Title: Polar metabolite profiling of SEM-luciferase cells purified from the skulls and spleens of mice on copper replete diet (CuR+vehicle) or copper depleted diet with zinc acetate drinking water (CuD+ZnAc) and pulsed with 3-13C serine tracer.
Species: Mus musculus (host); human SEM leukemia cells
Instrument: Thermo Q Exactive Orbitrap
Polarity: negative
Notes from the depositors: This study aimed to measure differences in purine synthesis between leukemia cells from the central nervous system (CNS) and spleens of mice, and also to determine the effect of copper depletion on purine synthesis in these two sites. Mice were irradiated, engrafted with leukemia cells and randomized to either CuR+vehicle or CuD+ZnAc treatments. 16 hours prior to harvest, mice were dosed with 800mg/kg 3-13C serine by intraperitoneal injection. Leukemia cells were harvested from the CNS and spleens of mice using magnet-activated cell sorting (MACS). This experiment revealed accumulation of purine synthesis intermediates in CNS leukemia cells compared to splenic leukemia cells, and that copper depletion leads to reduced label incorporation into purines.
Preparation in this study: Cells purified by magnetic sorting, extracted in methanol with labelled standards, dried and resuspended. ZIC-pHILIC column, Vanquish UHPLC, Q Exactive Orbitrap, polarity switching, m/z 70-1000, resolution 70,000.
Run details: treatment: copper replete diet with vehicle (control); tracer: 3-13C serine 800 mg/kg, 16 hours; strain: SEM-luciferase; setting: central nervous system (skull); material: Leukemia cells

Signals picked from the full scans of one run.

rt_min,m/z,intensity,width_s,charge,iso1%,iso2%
1.86,236.106,6.5e5,30,-,-,-
1.86,105.751,6.5e5,18,-,-,-
1.86,179.018,6.1e5,15,-,-,-
1.86,737.152,6.1e5,20,1,51,-
1.86,94.754,5.0e5,17,-,-,-
1.86,305.250,5.0e5,15,-,-,-
1.86,313.240,4.6e5,22,-,-,-
1.86,826.565,4.5e5,17,-,-,-
1.86,717.185,4.4e5,10,-,-,-
1.86,768.554,4.2e5,24,-,-,-
1.86,94.114,3.4e5,13,-,-,-
1.86,804.581,3.2e5,24,-,-,-
1.86,250.146,3.0e5,23,-,-,-
1.86,893.580,3.0e5,21,-,-,-
1.86,197.155,2.9e5,14,-,-,-
1.86,301.218,2.6e5,7,-,-,-
1.86,182.029,2.6e5,17,-,-,-
1.86,769.127,2.6e5,15,-,-,-
1.86,278.984,2.2e5,13,-,-,-
1.86,299.150,2.1e5,78,-,-,-
1.88,347.036,4.6e6,18,-,-,-
1.88,265.030,3.3e6,21,1,14,-
1.88,275.980,2.0e6,17,-,-,-
1.88,391.026,1.9e6,17,1,26,-
1.88,276.988,1.9e6,18,-,-,-
1.88,180.013,1.5e6,21,-,-,-
1.88,350.018,1.0e6,16,-,-,-
1.88,369.982,8.2e5,14,-,-,-
1.88,213.187,7.9e5,15,-,-,-
1.88,799.258,7.5e5,13,-,-,-
1.88,404.119,5.6e5,13,-,-,-
1.88,382.999,5.6e5,19,-,-,-
1.88,816.545,5.4e5,23,1,42,-
1.88,363.979,5.2e5,21,-,-,-
1.88,896.607,5.1e5,69,-,-,-
1.88,280.237,5.0e5,7,-,-,-
1.88,241.182,4.8e5,21,-,-,-
1.88,761.552,4.3e5,30,-,-,-
1.88,423.232,4.3e5,22,-,-,-
1.88,327.192,4.1e5,68,-,-,-
1.88,599.322,3.4e5,11,-,-,-
1.88,91.717,3.4e5,17,-,-,-
1.88,895.596,3.2e5,21,-,-,-
1.88,249.187,3.2e5,15,-,-,-
1.88,114.937,3.1e5,36,-,-,-
1.88,108.022,3.1e5,11,-,-,-
1.88,152.986,3.1e5,23,-,-,-
1.88,230.995,2.8e5,7,-,-,-
1.88,378.806,2.6e5,15,-,-,-
1.88,210.024,2.4e5,16,-,-,-
1.90,792.546,2.3e6,39,-,-,-
1.90,379.028,1.3e6,16,-,-,-
1.90,239.130,1.2e6,21,-,-,-
1.90,209.155,5.3e5,26,-,-,-
1.90,551.959,5.0e5,10,-,-,-
1.90,378.812,4.5e5,17,-,-,-
1.90,338.108,4.4e5,19,-,-,-
1.90,422.763,3.9e5,21,-,-,-
1.90,267.161,3.3e5,13,-,-,-
1.90,316.012,3.1e5,15,-,-,-
1.90,802.566,3.1e5,18,-,-,-
1.90,616.475,3.1e5,11,-,-,-
1.90,368.270,3.0e5,13,-,-,-
1.90,225.011,2.9e5,10,-,-,-
1.90,299.188,2.8e5,31,-,-,-
1.90,351.221,2.8e5,22,-,-,-
1.90,138.986,2.6e5,14,-,-,-
1.91,364.987,3.1e6,25,1,25,18
1.91,408.982,2.6e6,19,1,21,22
1.91,455.973,1.2e6,16,-,-,-
1.91,767.550,1.1e6,54,-,-,-
1.91,212.003,1.1e6,24,-,-,-
1.91,506.980,1.0e6,21,-,-,-
1.91,224.003,1.0e6,16,-,-,-
1.91,349.979,9.7e5,14,-,-,-
1.91,350.985,8.9e5,13,-,-,-
1.91,422.960,8.2e5,19,-,-,-
1.91,185.969,7.9e5,33,-,-,-
1.91,154.997,5.9e5,6,-,-,-
1.91,305.020,5.4e5,18,-,-,-
1.91,295.156,5.1e5,15,-,-,-
1.91,723.522,4.7e5,62,-,-,-
1.91,354.103,4.6e5,8,-,-,-
1.91,332.976,4.3e5,14,-,-,-
1.91,394.008,4.3e5,21,-,-,-
1.91,110.025,3.3e5,9,-,-,-
1.91,855.602,3.0e5,24,-,-,-
1.91,273.479,3.0e5,8,-,-,-
1.91,235.171,2.9e5,18,-,-,-
1.91,168.984,2.9e5,16,-,-,-
1.91,744.558,2.8e5,25,-,-,-
1.91,108.004,2.6e5,8,-,-,-
1.91,150.015,2.6e5,13,-,-,-
1.93,349.010,4.4e6,21,-,-,-
1.93,289.981,4.2e6,19,1,9,-
1.93,210.041,1.6e6,22,-,-,-
1.93,274.004,1.5e6,18,1,14,-
1.93,249.150,9.7e5,17,-,-,-
1.93,426.989,7.9e5,13,-,-,-
1.93,269.140,7.5e5,17,-,-,-
1.93,226.007,7.3e5,21,-,-,-
1.93,794.555,6.5e5,25,-,-,-
1.93,285.208,5.7e5,23,-,-,-
1.93,243.197,5.5e5,18,-,-,-
1.93,223.135,5.1e5,26,-,-,-
1.93,458.971,5.0e5,15,-,-,-
1.93,283.192,4.9e5,37,-,-,-
1.93,311.224,4.8e5,15,-,-,-
1.93,290.992,4.7e5,19,-,-,-
1.93,270.208,4.7e5,24,-,-,-
1.93,193.160,4.6e5,14,-,-,-
1.93,195.140,4.4e5,26,-,-,-
1.93,214.001,4.2e5,16,-,-,-
1.93,851.006,3.7e5,11,-,-,-
1.93,556.168,3.6e5,16,-,-,-
1.93,409.238,3.5e5,16,-,-,-
1.93,379.206,3.4e5,19,-,-,-
1.93,840.547,2.9e5,29,-,-,-
1.93,495.283,2.6e5,11,-,-,-
1.93,225.187,2.5e5,22,-,-,-
1.93,313.176,2.5e5,99,-,-,-
1.95,870.594,3.2e6,65,-,-,-
1.95,199.171,1.9e6,29,1,16,-
1.95,456.975,1.4e6,9,-,-,-
1.95,798.255,1.4e6,16,-,-,-
1.95,277.182,9.2e5,30,-,-,-
1.95,742.544,8.6e5,28,-,-,-
1.95,213.150,7.7e5,9,-,-,-
1.95,822.583,7.4e5,67,-,-,-
1.95,239.060,6.7e5,24,-,-,-
1.95,226.009,5.5e5,8,-,-,-
1.95,337.014,5.3e5,26,-,-,-
1.95,639.902,5.0e5,8,-,-,-
1.95,325.167,4.8e5,28,-,-,-
1.95,319.229,4.2e5,10,-,-,-
1.95,437.269,4.2e5,15,-,-,-
1.95,329.235,3.9e5,21,-,-,-
1.95,255.197,3.8e5,16,-,-,-
1.95,390.241,3.7e5,14,-,-,-
1.95,627.364,3.5e5,11,-,-,-
1.95,182.989,3.4e5,21,-,-,-
1.95,499.101,3.3e5,6,-,-,-
1.95,327.219,3.2e5,9,-,-,-
1.95,435.253,2.9e5,14,-,-,-
1.95,169.124,2.6e5,11,-,-,-
1.95,315.255,2.1e5,13,-,-,-
1.97,485.994,2.3e6,26,1,21,-
1.97,498.291,1.3e6,14,1,24,-
1.97,269.213,1.0e6,90,-,-,-
1.97,393.024,9.8e5,11,-,-,-
1.97,253.145,8.4e5,18,-,-,-
1.97,464.317,5.5e5,25,-,-,-
1.97,503.975,5.1e5,10,-,-,-
1.97,416.949,5.0e5,18,-,-,-
1.97,117.020,4.3e5,13,-,-,-
1.97,251.484,4.0e5,10,-,-,-
1.97,890.561,3.9e5,10,-,-,-
1.97,229.182,3.2e5,11,-,-,-
1.97,350.308,2.6e5,18,-,-,-
1.99,258.008,3.3e6,14,1,12,-
1.99,448.309,8.2e5,14,1,35,-
1.99,221.155,7.2e5,34,-,-,-
1.99,215.166,4.9e5,16,-,-,-
1.99,335.224,4.9e5,28,-,-,-
1.99,376.975,4.2e5,10,-,-,-
1.99,354.963,3.9e5,15,-,-,-
1.99,301.015,3.9e5,10,-,-,-
1.99,291.977,3.6e5,19,-,-,-
1.99,201.150,3.4e5,14,-,-,-
1.99,307.157,3.2e5,11,-,-,-
1.99,425.376,2.9e5,11,-,-,-
1.99,271.192,2.8e5,14,-,-,-
1.99,135.046,2.6e5,9,-,-,-
1.99,287.224,2.5e5,13,-,-,-
2.01,262.065,3.7e5,11,-,-,-
2.01,604.328,3.5e5,14,-,-,-
2.01,332.985,3.5e5,15,-,-,-
2.01,478.296,2.1e5,9,-,-,-
2.03,171.140,4.3e6,20,1,15,-
2.03,584.360,1.7e6,22,1,32,-
2.03,243.034,1.5e6,14,-,-,-
2.03,185.155,7.9e5,23,-,-,-
2.03,211.135,7.1e5,18,-,-,-
2.03,480.311,6.0e5,19,-,-,-
2.03,211.098,5.5e5,18,-,-,-
2.03,591.946,5.1e5,10,-,-,-
2.03,183.140,3.4e5,7,-,-,-
2.03,207.140,3.3e5,16,-,-,-
2.03,299.150,3.3e5,31,-,-,-
2.03,256.193,3.1e5,9,-,-,-
2.03,270.216,3.0e5,26,-,-,-
2.03,227.018,2.7e5,9,-,-,-
2.05,556.329,1.9e6,20,1,24,-
2.05,501.667,9.3e5,15,2,56,-
2.05,413.066,6.9e5,9,-,-,-
2.05,297.172,6.8e5,16,-,-,-
2.05,233.155,6.2e5,23,-,-,-
2.05,181.055,5.2e5,7,-,-,-
2.05,227.130,4.5e5,30,-,-,-
2.05,341.197,4.4e5,31,-,-,-
2.05,225.150,4.1e5,28,-,-,-
2.05,514.286,4.0e5,11,-,-,-
2.05,177.093,3.5e5,17,-,-,-
2.05,366.064,3.3e5,7,-,-,-
2.05,223.029,3.3e5,17,-,-,-
2.05,322.074,3.1e5,7,-,-,-
2.05,255.161,3.0e5,20,-,-,-
2.05,170.119,2.8e5,15,-,-,-
2.05,263.166,2.4e5,24,-,-,-
2.07,457.055,2.7e6,10,1,24,-
2.07,221.083,1.5e6,28,-,-,-
2.07,219.176,9.7e5,18,-,-,-
2.07,199.135,6.1e5,22,-,-,-
2.07,315.182,2.6e5,8,-,-,-
2.09,254.698,3.6e6,18,3,37,-
2.09,212.013,1.8e6,11,1,25,43
2.09,201.023,7.8e5,11,-,-,-
2.09,582.344,6.2e5,21,-,-,-
2.09,354.205,5.3e5,9,-,-,-
2.09,388.190,5.0e5,9,-,-,-
2.09,293.141,4.7e5,20,-,-,-
2.09,515.176,4.1e5,16,-,-,-
2.09,315.024,3.9e5,14,-,-,-
2.09,389.129,3.8e5,14,-,-,-
2.09,762.515,3.0e5,15,-,-,-
2.09,200.130,2.8e5,6,-,-,-
2.09,115.004,2.3e5,8,-,-,-
2.11,344.037,9.5e5,21,2,49,-
2.11,515.682,4.8e5,28,-,-,-
2.11,314.952,3.5e5,21,-,-,-
2.11,545.319,3.2e5,14,-,-,-
2.11,285.127,2.3e5,10,-,-,-
2.13,228.161,2.7e6,9,1,13,-
2.13,646.248,2.6e6,13,1,37,-
2.13,269.132,1.1e6,40,-,-,-
2.13,346.052,9.8e5,10,-,-,-
2.13,170.986,8.3e5,9,-,-,-
2.13,393.982,7.4e5,10,-,-,-
2.13,313.166,7.3e5,80,-,-,-
2.13,185.119,6.8e5,17,-,-,-
2.13,237.125,6.2e5,68,-,-,-
2.13,237.078,4.6e5,32,-,-,-
2.13,235.122,3.9e5,20,-,-,-
2.13,101.036,3.8e5,102,-,-,-
2.13,302.062,3.6e5,16,-,-,-
2.13,268.074,3.4e5,6,-,-,-
2.13,501.293,3.1e5,14,-,-,-
2.13,245.140,2.8e5,10,-,-,-
2.13,359.173,2.6e5,8,-,-,-
2.13,155.108,2.4e5,18,-,-,-
2.14,297.154,3.7e6,150,-,-,-
2.14,165.041,2.8e6,13,-,-,-
2.14,197.997,1.3e6,9,-,-,-
2.14,322.620,1.1e6,11,2,32,-
2.14,443.039,5.1e5,7,-,-,-
2.14,167.039,4.6e5,11,-,-,-
2.14,413.241,3.2e5,10,-,-,-
2.14,311.224,3.2e5,9,-,-,-
2.14,289.933,2.7e5,6,-,-,-
2.16,137.941,2.9e6,80,-,-,-
2.16,80.965,2.3e6,53,-,-,-
2.16,295.899,1.6e6,8,-,-,-
2.16,438.993,7.8e5,16,-,-,-
2.16,297.896,5.3e5,6,-,-,-
2.16,199.994,5.1e5,6,-,-,-
2.16,312.056,5.0e5,13,-,-,-
2.16,375.183,5.0e5,14,-,-,-
2.16,184.018,4.1e5,6,-,-,-
2.16,172.983,3.9e5,9,-,-,-
2.16,457.267,3.6e5,8,-,-,-
2.16,352.324,3.5e5,147,-,-,-
2.16,175.098,3.5e5,5,-,-,-
2.16,768.554,3.3e5,6,-,-,-
2.16,155.072,3.1e5,37,-,-,-
2.16,321.002,2.7e5,8,-,-,-
2.16,349.204,2.5e5,8,-,-,-
2.16,337.313,2.3e5,7,-,-,-
2.16,156.002,1.9e5,5,-,-,-
2.18,171.103,2.3e6,15,-,-,-
2.18,438.103,1.1e6,8,2,51,-
2.18,241.086,7.6e5,10,-,-,-
2.18,201.114,6.1e5,32,-,-,-
2.18,257.177,4.3e5,7,-,-,-
2.18,255.367,4.2e5,13,-,-,-
2.18,488.153,3.3e5,7,-,-,-
2.18,243.125,3.2e5,14,-,-,-
2.18,149.010,3.2e5,8,-,-,-
2.18,231.125,2.5e5,11,-,-,-
2.18,167.005,2.2e5,14,-,-,-
2.20,214.146,1.5e6,7,-,-,-
2.20,163.077,1.1e6,17,-,-,-
2.20,514.675,7.2e5,21,-,-,-
2.20,340.189,7.2e5,7,-,-,-
2.20,512.209,6.6e5,6,-,-,-
2.20,187.134,6.1e5,18,-,-,-
2.20,187.008,6.0e5,9,-,-,-
2.20,217.043,5.9e5,7,-,-,-
2.20,241.145,5.9e5,30,-,-,-
2.20,369.215,3.8e5,5,-,-,-
2.20,258.172,3.6e5,15,-,-,-
2.20,209.010,3.3e5,9,-,-,-
2.20,212.166,3.2e5,16,-,-,-
2.20,154.088,3.1e5,7,-,-,-
2.20,71.889,2.3e5,11,-,-,-
2.22,400.122,3.5e6,7,2,49,-
2.22,662.225,1.6e6,7,1,38,-
2.22,157.087,1.5e6,13,-,-,-
2.22,173.119,1.4e6,10,-,-,-
2.22,183.103,9.2e5,8,-,-,-
2.22,145.087,6.0e5,9,-,-,-
2.22,169.088,5.8e5,11,-,-,-
2.22,149.061,5.3e5,10,-,-,-
2.22,187.098,5.1e5,40,-,-,-
2.22,141.093,4.1e5,16,-,-,-
2.22,704.001,3.8e5,7,-,-,-
2.22,71.890,3.7e5,28,-,-,-
2.22,167.018,3.5e5,22,-,-,-
2.22,194.006,3.3e5,14,-,-,-
2.22,261.135,3.2e5,11,-,-,-
2.22,154.997,2.9e5,10,-,-,-
2.22,132.930,2.3e5,34,-,-,-
2.24,129.056,4.6e6,10,1,8,-
2.24,277.030,2.6e6,9,1,14,-
2.24,236.094,1.2e6,7,-,-,-
2.24,153.023,1.2e6,8,-,-,-
2.24,179.000,1.1e6,22,-,-,-
2.24,207.013,1.1e6,11,-,-,-
2.24,845.245,9.4e5,7,1,43,-
2.24,243.161,7.2e5,8,-,-,-
2.24,199.098,6.2e5,15,-,-,-
2.24,531.088,4.9e5,8,-,-,-
2.24,182.038,4.2e5,10,-,-,-
2.24,121.077,3.9e5,7,-,-,-
2.24,176.036,3.6e5,8,-,-,-
2.24,179.072,3.3e5,23,-,-,-
2.24,110.025,2.7e5,7,-,-,-
2.26,107.037,4.6e6,5,-,-,-
2.26,126.996,4.3e6,10,-,-,-
2.26,132.057,3.7e6,5,-,-,-
2.26,274.004,3.6e6,5,-,-,-
2.26,197.013,3.3e6,10,1,11,26
2.26,192.013,3.0e6,10,-,-,-
2.26,163.063,2.6e6,5,-,-,-
2.26,236.003,2.5e6,10,-,-,-
2.26,145.052,2.1e6,5,-,-,-
2.26,148.052,2.0e6,6,-,-,-
2.26,121.052,2.0e6,5,-,-,-
2.26,279.993,1.9e6,8,-,-,-
2.26,134.036,1.9e6,6,-,-,-
2.26,109.041,1.8e6,5,-,-,-
2.26,125.988,1.7e6,10,-,-,-
2.26,171.068,1.7e6,6,-,-,-
2.26,128.993,1.5e6,10,-,-,-
2.26,122.036,1.4e6,6,-,-,-
2.26,175.063,1.2e6,5,-,-,-
2.26,136.052,1.1e6,5,-,-,-
2.26,121.041,1.0e6,6,-,-,-
2.26,312.997,9.1e5,13,-,-,-
2.26,133.052,8.3e5,3,-,-,-
2.26,120.057,8.1e5,6,-,-,-
2.26,149.036,7.1e5,8,-,-,-
2.26,189.079,7.0e5,3,-,-,-
2.26,187.062,6.7e5,9,-,-,-
2.26,237.052,6.7e5,8,-,-,-
2.26,127.985,6.5e5,8,-,-,-
2.26,173.083,5.6e5,8,-,-,-
2.26,165.067,5.6e5,11,-,-,-
2.26,664.258,5.5e5,6,-,-,-
2.26,623.983,5.3e5,8,-,-,-
2.26,81.046,5.3e5,130,-,-,-
2.26,105.046,4.5e5,10,-,-,-
2.26,124.052,4.3e5,3,-,-,-
2.26,330.608,4.2e5,11,-,-,-
2.26,203.094,4.1e5,8,-,-,-
2.26,213.078,3.9e5,20,-,-,-
2.26,138.002,3.7e5,7,-,-,-
2.26,185.028,3.3e5,7,-,-,-
2.26,515.983,3.0e5,11,-,-,-
2.26,96.009,2.7e5,33,-,-,-
2.26,255.125,2.5e5,8,-,-,-
2.28,503.983,2.7e6,11,1,26,-
2.28,178.986,1.0e6,7,-,-,-
2.28,423.967,8.5e5,10,-,-,-
2.28,197.083,4.6e5,17,-,-,-
2.28,461.043,4.4e5,7,-,-,-
2.28,425.963,3.4e5,8,-,-,-
2.28,897.613,2.8e5,11,-,-,-
2.30,172.099,4.2e5,18,-,-,-
2.32,158.987,9.6e5,10,-,-,-
2.32,105.022,8.4e5,10,-,-,-
2.32,185.083,6.1e5,26,-,-,-
2.32,273.986,5.5e5,13,-,-,-
2.32,429.024,4.8e5,16,-,-,-
2.32,893.581,2.3e5,7,-,-,-
2.32,122.968,1.8e5,8,-,-,-
2.34,209.991,5.1e5,11,-,-,-
2.34,585.363,2.8e5,8,-,-,-
2.34,185.987,2.5e5,13,-,-,-
2.35,137.025,7.4e5,14,-,-,-
2.37,85.005,1.0e6,121,-,-,-
